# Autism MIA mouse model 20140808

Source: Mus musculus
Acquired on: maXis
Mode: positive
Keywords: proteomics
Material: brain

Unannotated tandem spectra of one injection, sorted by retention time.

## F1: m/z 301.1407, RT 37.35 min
Mass	84.997	120.039	147.117	212.239	228.128	235.121	235.185	245.073	265.863	269.119	299.160	299.274	301.141
int	8	9	12	13	10	9	10	10	8	17	11	7	100

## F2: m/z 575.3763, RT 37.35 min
Mass	186.017	226.946	235.036	245.182	277.147	301.145	316.204	359.289	377.164	417.256	436.237	572.526	573.419	575.376
int	26	18	20	17	17	17	28	17	16	16	16	20	17	100

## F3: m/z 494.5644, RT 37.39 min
Mass	95.082	116.070	155.016	184.074	271.312	296.340	299.343	393.246	422.705	441.306	450.299	457.118	469.418	494.566
int	26	24	23	50	28	24	25	29	28	25	22	22	22	100

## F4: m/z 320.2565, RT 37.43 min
Mass	131.083	147.120	151.048	235.146	235.167	240.987	248.891	263.185	269.073	277.306	298.013	300.069	318.226
int	60	78	53	67	71	65	64	69	73	35	95	100	82

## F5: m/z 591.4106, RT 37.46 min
Mass	101.098	274.089	339.146	413.260	426.309	427.373	459.151	490.240	533.041	555.342	556.359	557.335	589.392	589.425
int	70	71	68	67	89	59	56	67	98	80	61	100	92	68

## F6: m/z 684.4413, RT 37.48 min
Mass	133.084	146.980	173.112	184.075	185.075	269.158	355.244	362.946	423.883	536.766	678.505	680.522	681.512	684.434
int	19	17	22	42	22	16	18	17	21	16	16	28	24	100

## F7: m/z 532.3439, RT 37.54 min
Mass	54.957	208.125	275.260	360.375	376.230	391.312	468.083	475.408	514.350	529.378	530.337	530.429	530.799	532.349
int	24	24	24	22	21	96	34	25	51	21	23	26	30	100

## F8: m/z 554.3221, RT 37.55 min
Mass	120.964	143.084	271.142	296.169	298.305	313.009	409.760	417.341	418.387	537.500	551.357	552.353	552.361	554.322
int	21	18	21	22	20	22	23	24	20	19	34	66	63	100

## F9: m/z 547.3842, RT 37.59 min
Mass	292.080	293.158	301.252	311.249	339.293	344.924	385.317	413.259	475.234	488.275	508.422	545.371	545.381	545.773
int	75	63	70	70	100	63	86	88	71	73	66	64	83	73

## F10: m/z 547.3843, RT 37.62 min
Mass	165.974	184.069	201.094	221.133	315.896	343.220	362.935	389.807	485.340	545.345	545.382	545.416	545.824	547.377
int	13	15	13	13	14	13	16	12	12	17	34	17	14	100

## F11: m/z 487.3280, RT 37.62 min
Mass	142.049	193.080	222.899	226.952	285.118	307.918	321.965	351.130	443.384	454.524	469.288	485.300	485.374	487.323
int	43	26	34	25	25	30	26	23	27	36	34	42	48	100

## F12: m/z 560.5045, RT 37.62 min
Mass	131.087	162.020	184.070	193.063	193.083	233.952	344.171	350.813	357.170	418.352	479.335	541.337	557.242	560.501
int	21	22	21	26	23	21	28	24	25	24	25	29	21	100

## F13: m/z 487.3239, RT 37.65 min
Mass	155.928	173.076	226.215	226.958	305.248	325.228	391.202	398.917	401.291	474.728	485.313	485.350	485.363	487.318
int	15	19	13	14	15	13	15	17	19	15	15	16	12	100

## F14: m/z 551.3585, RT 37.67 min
Mass	107.084	184.074	271.165	279.263	391.316	418.989	455.386	478.323	493.276	511.272	548.377	549.391	549.817	549.844
int	78	69	100	82	69	72	63	75	63	84	93	100	85	67

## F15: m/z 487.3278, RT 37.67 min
Mass	119.078	222.910	263.238	265.964	288.142	297.135	303.195	313.273	364.251	423.401	458.020	485.223	485.282	487.325
int	9	13	13	13	13	11	13	10	11	17	11	11	21	100

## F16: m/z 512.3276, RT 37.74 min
Mass	173.079	226.246	264.264	314.880	378.881	413.266	414.268	444.256	471.251	502.237	505.821	510.160	510.384	512.320
int	20	19	18	25	23	20	34	19	17	18	22	24	18	100

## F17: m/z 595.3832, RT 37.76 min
Mass	111.042	141.093	155.068	227.123	260.255	331.059	442.029	465.246	489.920	526.118	557.801	563.361	591.087	595.377
int	8	7	9	7	7	7	10	15	10	8	7	7	7	100

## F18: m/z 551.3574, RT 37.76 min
Mass	169.076	184.076	185.071	187.093	303.144	314.178	357.223	439.287	489.097	548.304	548.427	549.352	549.855	551.356
int	12	33	15	13	13	14	16	14	12	25	12	34	12	100

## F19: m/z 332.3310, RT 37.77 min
Mass	132.080	171.010	206.116	240.271	257.223	274.156	289.175	307.095	309.155	314.019	316.180	323.248	330.246	332.332
int	21	14	21	24	18	27	29	27	29	19	23	24	27	100

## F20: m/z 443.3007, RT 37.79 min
Mass	127.114	152.115	156.072	164.041	184.075	206.059	243.134	245.263	283.251	291.174	317.078	334.323	428.345	443.299
int	22	18	14	21	19	16	24	18	15	19	17	17	15	100

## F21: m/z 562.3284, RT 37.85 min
Mass	104.105	104.119	184.066	185.088	339.220	390.054	483.581	503.245	559.202	559.358	559.403	560.398	560.512	562.325
int	77	30	24	33	28	30	26	30	27	53	35	56	50	100

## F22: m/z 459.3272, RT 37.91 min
Mass	174.148	189.171	215.108	291.031	298.010	310.212	398.230	423.274	439.312	456.307	456.362	457.337	457.374	459.332
int	27	25	14	16	15	22	19	20	16	17	14	15	15	100

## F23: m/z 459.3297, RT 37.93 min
Mass	62.086	126.990	165.084	194.961	198.968	226.105	337.165	356.044	383.286	454.550	456.366	457.363	457.756	459.329
int	12	10	8	8	10	8	9	9	9	10	10	18	15	100

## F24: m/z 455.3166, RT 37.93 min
Mass	144.073	165.098	184.078	271.175	296.220	309.197	310.211	379.260	409.386	414.260	416.254	436.233	438.316	441.256
int	54	93	57	56	53	64	60	56	100	62	56	57	54	57

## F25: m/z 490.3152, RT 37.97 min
Mass	123.895	211.128	226.947	353.075	453.292	453.322	483.009	487.322	487.385	487.798	488.087	488.330	488.388	490.312
int	29	29	36	43	21	16	35	51	12	15	27	84	35	100

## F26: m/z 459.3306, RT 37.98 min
Mass	125.004	127.035	186.143	274.693	336.327	342.279	402.253	441.333	456.320	457.183	457.311	457.349	459.331
int	27	20	33	3	22	21	28	20	18	24	55	20	100

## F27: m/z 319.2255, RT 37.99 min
Mass	45.014	94.023	129.056	130.985	162.094	179.785	187.129	223.928	265.174	277.144	303.188	317.136	319.225
int	16	16	24	19	14	20	18	20	26	21	18	21	100

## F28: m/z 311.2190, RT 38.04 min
Mass	177.051	179.198	183.119	264.232	271.981	278.778	309.127	309.176	309.214	309.354	311.215
int	24	34	33	26	29	21	44	22	29	18	100

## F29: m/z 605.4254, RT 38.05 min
Mass	139.104	184.070	191.134	246.157	308.236	365.242	397.159	477.817	546.220	546.346	570.363	603.269	603.403	605.423
int	30	28	36	31	29	30	28	29	31	26	33	27	46	100

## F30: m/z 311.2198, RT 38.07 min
Mass	184.070	185.110	244.958	261.183	264.998	269.713	276.968	285.831	309.130	309.169	309.218	309.361	311.216
int	17	27	15	4	21	19	20	4	37	22	22	8	100

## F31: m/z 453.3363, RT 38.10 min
Mass	106.084	155.115	270.307	275.144	315.007	385.255	419.775	435.353	438.308	442.255	450.295	451.258	451.347	453.336
int	17	23	14	22	12	13	13	13	15	17	18	12	16	100

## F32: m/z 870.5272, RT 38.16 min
Mass	146.981	177.160	316.208	490.232	546.387	601.516	619.458	621.501	623.496	689.575	766.183	802.551	803.551	806.578
int	71	39	40	34	39	47	93	57	48	42	35	94	100	56

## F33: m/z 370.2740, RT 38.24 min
Mass	141.084	184.073	190.799	193.028	244.224	324.321	347.774	351.153	354.279	367.278	367.442	368.416	368.447	370.276
int	51	41	32	37	37	71	34	33	38	44	39	78	42	100

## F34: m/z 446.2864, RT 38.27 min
Mass	111.126	276.092	293.060	298.673	364.821	390.263	425.198	443.203	443.259	443.297	443.339	444.281	444.323	446.280
int	30	30	22	25	26	29	23	23	29	45	24	23	49	100

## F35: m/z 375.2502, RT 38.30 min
Mass	97.062	165.960	184.081	219.004	221.128	227.233	296.053	330.257	334.004	372.276	373.135	373.215	373.281	375.250
int	13	9	10	8	10	14	12	10	8	8	9	9	9	100

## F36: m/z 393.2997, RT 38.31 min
Mass	46.035	149.044	199.159	270.726	332.175	350.851	352.193	358.253	390.306	391.208	391.248	391.281	391.317	393.298
int	30	37	28	36	31	30	31	36	38	95	45	30	27	100

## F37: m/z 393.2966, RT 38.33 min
Mass	149.031	184.069	200.106	204.211	205.190	229.063	262.245	322.273	325.248	349.211	379.318	391.248	391.294	391.694
int	86	64	84	74	82	88	78	86	92	74	100	82	78	84

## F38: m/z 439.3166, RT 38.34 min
Mass	137.993	176.116	325.232	333.212	347.756	353.127	378.668	392.872	405.273	422.305	437.241	437.335	437.376	439.319
int	41	36	29	33	54	27	37	29	29	27	60	30	59	100

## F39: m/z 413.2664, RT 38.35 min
Mass	149.136	241.197	316.162	317.171	346.263	349.088	351.302	359.251	363.201	373.216	380.159	393.289	410.265	413.265
int	13	13	11	12	9	11	11	12	11	10	10	10	12	100

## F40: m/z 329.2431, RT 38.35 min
Mass	135.174	141.074	149.141	160.087	171.041	203.062	219.060	232.137	240.281	264.122	286.285	310.299	327.256	329.246
int	17	14	16	20	14	19	19	18	20	15	16	12	85	100

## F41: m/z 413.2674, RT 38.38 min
Mass	122.093	123.115	243.746	255.288	259.134	271.146	302.140	349.189	368.381	371.157	377.303	377.392	395.319	413.269
int	14	11	13	10	13	23	12	11	10	15	15	12	19	100

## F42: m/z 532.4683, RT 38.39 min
Mass	153.039	155.975	158.108	270.982	283.161	319.121	353.262	400.297	441.194	471.187	495.314	529.371	529.403	532.469
int	40	28	34	25	41	33	23	29	23	23	29	25	40	100

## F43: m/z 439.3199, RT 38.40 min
Mass	329.246	333.161	372.174	394.924	404.305	436.246	437.222	437.297	437.336	439.314
int	47	43	65	53	56	44	54	47	49	100

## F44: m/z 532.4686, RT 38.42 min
Mass	194.132	238.110	265.193	313.837	378.212	463.326	464.169	487.271	493.316	515.343	529.421	530.373	530.416	532.473
int	45	63	47	45	47	44	52	44	45	44	44	56	60	100

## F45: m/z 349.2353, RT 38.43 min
Mass	95.891	114.112	165.123	177.054	178.927	227.198	253.151	283.241	332.287	343.180	347.114	347.250	347.287	349.234
int	18	13	14	13	12	17	17	16	13	12	17	16	11	100

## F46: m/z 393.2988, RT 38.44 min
Mass	174.142	184.075	200.171	325.241	329.243	333.161	344.157	355.114	370.207	380.143	391.171	391.217	391.442	393.298
int	16	12	13	15	15	15	13	14	13	19	22	18	13	100

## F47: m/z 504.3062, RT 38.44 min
Mass	111.042	173.102	186.093	195.001	201.069	315.240	341.307	381.187	389.277	421.220	461.272	485.350	489.339	500.229
int	100	45	49	49	45	52	87	77	52	52	70	48	53	45

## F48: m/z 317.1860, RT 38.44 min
Mass	95.084	199.145	208.059	245.078	246.083	275.201	314.231	314.686	315.159	315.221	317.183
int	51	52	46	100	54	40	17	23	100	39	69

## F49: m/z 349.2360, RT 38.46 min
Mass	78.095	108.896	137.132	165.120	194.101	204.051	239.231	347.106	347.184	349.236
int	39	4	23	24	15	13	25	9	36	100

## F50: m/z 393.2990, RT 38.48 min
Mass	103.032	149.028	204.137	207.105	219.098	277.094	279.113	285.189	325.238	348.241	391.189	391.279	391.329	393.299
int	21	60	25	20	23	27	20	24	22	21	37	46	25	100

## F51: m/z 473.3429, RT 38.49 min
Mass	135.002	157.000	173.128	250.148	305.296	382.901	412.364	414.252	432.147	448.128	470.323	470.366	471.335	473.343
int	23	20	25	21	25	27	21	27	23	23	28	21	37	100

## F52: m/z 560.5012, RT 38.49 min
Mass	187.142	205.118	249.133	343.180	376.222	419.342	427.172	515.319	557.415	557.468	557.810	558.342	558.853	560.495
int	48	55	50	47	61	50	68	61	48	58	64	55	61	100

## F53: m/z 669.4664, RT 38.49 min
Mass	208.139	239.142	283.171	297.844	304.706	311.771	338.214	378.249	389.242	468.302	486.317	586.401	666.458	669.461
int	47	55	52	51	47	48	54	52	49	53	49	48	64	100

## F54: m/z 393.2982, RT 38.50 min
Mass	135.116	184.074	224.077	227.930	230.193	249.030	329.240	341.381	354.166	367.225	391.188	391.241	391.298	393.295
int	10	13	9	10	9	9	9	13	10	10	19	9	20	100

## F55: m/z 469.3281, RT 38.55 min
Mass	104.109	124.043	166.128	173.136	186.099	217.110	241.086	258.257	311.316	360.832	466.309	467.287	467.332	469.323
int	10	12	12	12	15	16	13	14	19	14	17	13	16	100

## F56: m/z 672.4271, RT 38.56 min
Mass	115.112	184.079	186.134	277.839	320.206	320.690	325.856	335.208	406.230	489.352	598.711	669.458	669.963	670.466
int	25	32	24	23	23	23	25	23	25	29	23	100	66	23

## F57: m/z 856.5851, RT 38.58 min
Mass	146.980	235.143	381.218	628.374	673.501	673.541	674.525	726.519	729.578	797.525	798.500	853.538	854.523	856.578
int	92	30	35	30	39	40	33	43	36	42	41	39	30	100

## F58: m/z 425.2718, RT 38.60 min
Mass	167.034	167.060	225.119	243.091	277.094	342.193	359.228	359.258	365.246	376.766	384.267	406.181	422.394	425.269
int	31	32	32	29	28	33	30	36	31	34	26	31	28	100

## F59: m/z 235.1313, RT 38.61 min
Mass	153.051	169.834	170.898	212.016	213.056	223.137	235.132
int	31	5	5	21	29	22	100

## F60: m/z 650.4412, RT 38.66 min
Mass	123.055	124.997	184.073	185.080	237.154	271.925	287.946	293.172	295.185	334.960	363.887	380.807	614.377	650.447
int	23	28	100	34	21	23	21	24	20	26	22	29	23	39

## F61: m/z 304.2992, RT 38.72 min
Mass	113.054	154.071	191.853	198.870	208.102	209.122	213.242	226.132	227.267	280.934	285.145	302.129	302.219	304.300
int	12	14	14	16	10	13	14	13	11	12	12	11	14	100

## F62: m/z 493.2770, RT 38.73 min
Mass	213.001	213.219	240.916	374.320	425.265	426.259	427.284	432.321	449.329	450.329	490.308	491.277	491.349	493.279
int	54	49	36	34	78	61	72	53	36	39	45	94	36	100

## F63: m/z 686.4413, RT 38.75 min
Mass	187.114	289.189	362.421	364.438	396.677	401.686	419.445	422.428	432.252	563.013	611.690	625.632	683.462	686.449
int	29	26	27	29	35	29	28	26	30	26	28	26	37	100

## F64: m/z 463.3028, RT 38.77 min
Mass	100.037	142.068	291.198	301.052	311.176	329.228	358.239	393.306	417.152	444.387	446.897	453.724	461.298	463.303
int	21	20	24	23	21	21	22	20	22	18	20	19	28	100

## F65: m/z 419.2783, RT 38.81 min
Mass	137.046	139.071	142.106	153.032	264.203	281.851	319.153	349.221	362.211	363.223	385.985	416.757	417.362	419.279
int	15	11	14	13	12	18	28	11	24	13	14	14	13	100

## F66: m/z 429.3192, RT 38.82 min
Mass	165.089	178.130	189.987	205.150	226.950	230.054	312.306	347.948	379.678	390.227	426.231	426.247	427.295	429.318
int	21	18	27	18	31	19	22	19	22	20	22	19	34	100

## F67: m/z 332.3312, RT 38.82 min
Mass	84.065	95.018	161.022	192.180	200.159	240.273	289.138	313.215	329.162	330.123	330.231	330.263	330.329	332.332
int	29	28	22	15	22	30	17	28	26	23	14	14	24	100

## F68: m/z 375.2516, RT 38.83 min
Mass	69.924	111.119	130.038	132.052	191.068	233.138	320.682	336.198	342.237	357.305	373.101	373.155	373.258	375.254
int	23	31	26	23	24	18	32	26	32	27	29	22	21	100

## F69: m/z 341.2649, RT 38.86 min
Mass	109.112	136.070	138.131	168.077	202.218	271.172	274.298	294.171	321.317	323.681	338.665	338.745	339.347	341.264
int	26	19	4	25	27	16	25	17	18	28	19	9	46	100

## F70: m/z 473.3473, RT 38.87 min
Mass	135.001	156.077	242.249	265.964	291.147	385.232	395.335	408.329	418.213	420.187	458.374	471.256	471.399	473.351
int	27	22	24	28	25	24	20	22	23	31	22	27	26	100

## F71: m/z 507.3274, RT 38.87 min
Mass	170.058	185.091	185.113	251.178	265.310	319.193	401.802	425.343	465.275	487.279	501.342	504.323	505.344	507.322
int	34	32	31	31	33	34	32	37	35	43	35	32	55	100

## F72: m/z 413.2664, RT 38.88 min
Mass	91.054	103.057	123.079	146.118	173.131	190.034	231.208	251.919	301.136	339.232	369.366	396.264	411.282	413.264
int	15	14	18	17	15	19	13	14	31	15	17	13	15	100

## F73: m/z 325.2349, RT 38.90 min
Mass	133.099	136.079	152.101	176.219	266.159	300.890	301.062	320.216	323.144	323.201	325.237
int	34	23	23	18	22	16	32	19	37	14	100

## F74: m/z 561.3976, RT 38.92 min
Mass	157.956	184.073	319.214	356.340	405.132	425.266	425.309	489.067	502.348	519.376	558.487	559.376	559.509	561.403
int	27	28	19	17	23	28	19	18	18	19	21	26	46	100

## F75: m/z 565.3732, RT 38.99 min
Mass	146.145	224.056	226.951	264.271	294.192	324.329	482.402	543.969	561.409	562.390	563.117	563.393	563.849	565.369
int	16	17	27	15	18	15	16	20	25	33	15	16	17	100

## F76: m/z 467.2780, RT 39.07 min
Mass	142.127	247.977	294.320	295.315	340.952	341.206	342.203	369.267	399.243	409.290	465.309	465.318	465.359	467.273
int	25	27	57	32	27	62	47	27	29	30	34	38	42	100

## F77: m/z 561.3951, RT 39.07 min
Mass	218.072	240.920	361.282	425.268	437.239	521.959	526.046	527.324	533.598	557.802	559.369	559.418	559.538	561.400
int	38	38	49	63	39	45	42	39	38	37	86	40	46	100

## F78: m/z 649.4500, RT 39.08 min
Mass	54.988	125.002	138.126	146.982	161.189	184.072	205.144	248.826	253.151	303.181	321.206	524.328	647.428	649.452
int	9	11	9	9	9	96	10	12	10	14	10	9	10	100

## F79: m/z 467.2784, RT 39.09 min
Mass	142.020	182.130	259.134	294.310	298.329	312.326	330.987	341.207	342.212	411.263	449.350	464.323	465.322	465.661
int	44	55	53	100	47	52	40	48	45	56	59	44	65	46

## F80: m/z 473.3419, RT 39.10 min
Mass	135.004	218.122	243.060	266.977	270.988	273.189	399.251	403.238	425.322	440.342	471.126	471.339	471.378	473.344
int	25	18	18	28	17	21	17	19	21	17	16	34	18	100

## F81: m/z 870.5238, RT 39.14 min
Mass	146.982	161.092	191.055	192.123	394.232	619.467	620.476	626.391	743.455	747.488	780.527	802.544	868.561	868.622
int	91	47	58	56	53	100	56	50	64	99	63	77	55	50

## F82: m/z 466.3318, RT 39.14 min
Mass	139.146	155.013	294.313	295.319	312.328	341.204	393.190	399.437	400.252	401.251	448.307	449.346	461.943	463.325
int	39	59	83	55	65	40	41	60	55	45	100	65	43	55

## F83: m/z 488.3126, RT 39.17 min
Mass	97.033	105.032	150.975	176.988	222.134	260.108	299.147	316.272	391.128	445.271	446.320	485.297	485.374	488.310
int	33	26	29	27	26	27	29	29	28	58	29	34	27	100

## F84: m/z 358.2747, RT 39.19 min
Mass	123.033	143.046	184.070	189.147	201.126	214.144	237.139	257.871	298.228	313.248	314.257	342.247	356.341	358.274
int	19	16	18	18	15	15	20	15	18	22	18	15	17	100

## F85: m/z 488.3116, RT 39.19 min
Mass	110.057	147.055	222.900	239.127	277.104	286.945	323.384	370.200	445.266	446.261	485.339	485.370	486.366	488.309
int	20	20	23	19	19	18	20	18	32	39	27	19	32	100

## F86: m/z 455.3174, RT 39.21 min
Mass	256.172	265.996	315.197	337.241	338.249	343.913	413.284	427.719	437.309	438.316	439.315	452.314	453.288	453.336
int	32	35	37	44	50	29	36	30	30	61	56	29	100	61

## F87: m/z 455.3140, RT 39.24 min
Mass	132.986	153.034	165.086	337.244	337.275	379.271	381.272	413.280	437.775	438.308	439.299	453.236	453.297	453.808
int	49	51	48	51	100	43	46	48	49	54	52	59	100	46

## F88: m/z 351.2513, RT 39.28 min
Mass	109.056	253.999	254.215	266.119	309.291	313.216	332.312	342.826	349.182	349.217	349.261	349.283	349.312	351.253
int	26	26	30	32	23	24	28	24	100	53	19	30	31	46

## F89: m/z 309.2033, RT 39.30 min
Mass	161.017	221.152	223.096	226.809	227.204	241.130	248.174	280.191	284.260	292.002	307.144	307.179	307.225	309.203
int	12	12	10	10	9	11	10	11	13	12	10	9	10	100

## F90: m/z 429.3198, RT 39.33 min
Mass	109.100	142.066	158.960	165.094	175.086	226.947	275.115	400.324	426.299	426.914	427.283	427.317	427.366	429.318
int	13	13	13	12	11	14	12	12	16	14	11	11	16	100

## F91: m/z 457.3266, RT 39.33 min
Mass	165.086	217.116	309.200	337.246	338.249	370.303	393.309	438.310	438.384	440.312	455.278	455.330	455.336	455.776
int	100	39	39	78	54	48	39	90	40	65	48	58	59	47
